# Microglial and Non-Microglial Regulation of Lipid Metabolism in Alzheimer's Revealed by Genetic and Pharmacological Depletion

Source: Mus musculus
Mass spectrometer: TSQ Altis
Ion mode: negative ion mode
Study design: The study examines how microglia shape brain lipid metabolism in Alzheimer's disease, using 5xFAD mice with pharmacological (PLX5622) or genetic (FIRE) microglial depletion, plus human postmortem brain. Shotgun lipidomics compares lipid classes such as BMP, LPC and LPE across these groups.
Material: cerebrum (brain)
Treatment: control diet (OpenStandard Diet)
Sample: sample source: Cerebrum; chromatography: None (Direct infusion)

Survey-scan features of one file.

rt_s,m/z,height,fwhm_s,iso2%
32,756.3,5.0e4,14,-
32,664.5,4.2e4,6,-
32,901.8,4.2e4,38,-
32,908.0,4.0e4,13,-
32,988.9,3.0e4,3,-
32,922.2,2.9e4,9,-
32,929.9,2.9e4,5,-
33,726.9,8.8e4,7,-
33,760.9,6.8e4,23,-
33,779.3,6.0e4,6,-
33,758.1,5.6e4,6,-
33,809.9,5.5e4,14,-
33,671.1,5.0e4,9,-
33,715.0,4.7e4,20,-
33,983.9,4.4e4,9,-
33,829.6,4.3e4,24,-
33,873.6,4.1e4,11,-
33,896.4,3.6e4,8,-
33,622.4,3.1e4,8,-
34,720.6,7.5e4,12,-
34,811.7,6.5e4,5,-
34,826.8,6.5e4,23,-
34,718.9,6.4e4,4,-
34,913.4,5.1e4,5,-
34,705.6,4.9e4,10,-
34,825.7,4.8e4,15,-
34,649.5,4.7e4,19,-
34,859.8,4.5e4,6,-
34,947.6,4.0e4,6,-
34,969.1,3.7e4,6,-
34,972.3,3.5e4,6,-
34,958.2,3.4e4,8,-
34,951.4,2.4e4,9,-
34,625.6,6.0e4,6,-
34,815.5,5.5e4,11,-
34,630.3,5.2e4,15,-
34,869.6,5.1e4,7,-
34,863.2,4.3e4,21,-
34,996.4,3.6e4,22,-
34,661.9,3.2e4,10,-
34,945.1,3.1e4,11,-
35,726.3,1.2e5,13,-
35,890.7,6.2e4,29,-
35,632.5,5.7e4,8,-
35,654.6,5.1e4,4,-
35,831.6,5.0e4,15,-
35,657.9,5.0e4,13,-
35,608.0,4.9e4,4,-
35,667.5,4.7e4,8,-
35,643.4,4.6e4,8,-
35,857.9,4.5e4,6,-
35,638.7,4.0e4,10,-
35,989.2,3.9e4,6,-
35,965.9,3.6e4,6,-
35,992.1,3.1e4,7,-
36,872.6,5.7e4,2,-
36,718.1,5.6e4,11,-
36,645.7,5.1e4,6,-
36,698.1,4.6e4,16,-
36,843.4,4.4e4,7,-
36,995.4,3.6e4,18,-
36,946.8,3.0e4,5,-
36,901.1,2.8e4,6,-
37,745.3,7.9e4,6,-
37,778.0,6.6e4,11,-
37,641.4,5.8e4,12,-
37,758.6,5.8e4,15,-
37,628.4,5.6e4,14,-
37,657.5,5.0e4,11,-
37,804.0,4.7e4,10,-
37,652.4,4.1e4,6,-
37,928.8,4.0e4,16,-
37,669.2,4.0e4,8,-
37,876.2,3.9e4,22,-
37,952.1,3.9e4,3,-
37,935.6,3.8e4,4,-
37,880.5,3.7e4,14,-
37,986.1,3.3e4,7,-
37,939.6,3.2e4,17,-
37,980.7,3.1e4,10,-
37,895.5,3.1e4,10,-
38,719.5,6.0e4,14,-
38,690.8,5.3e4,15,-
38,614.9,5.2e4,17,-
38,942.9,4.9e4,10,-
38,845.2,3.9e4,6,-
38,878.1,3.6e4,23,-
38,982.1,2.3e4,7,-
38,742.5,1.0e5,17,-
38,773.5,8.4e4,20,-
38,689.7,5.5e4,8,-
38,898.9,5.3e4,7,-
38,782.1,4.6e4,10,-
38,620.5,4.5e4,4,-
38,989.9,4.3e4,15,-
38,869.2,4.1e4,6,-
38,851.5,4.1e4,9,-
38,813.2,3.8e4,7,-
38,909.8,3.8e4,7,-
38,713.6,3.0e4,10,-
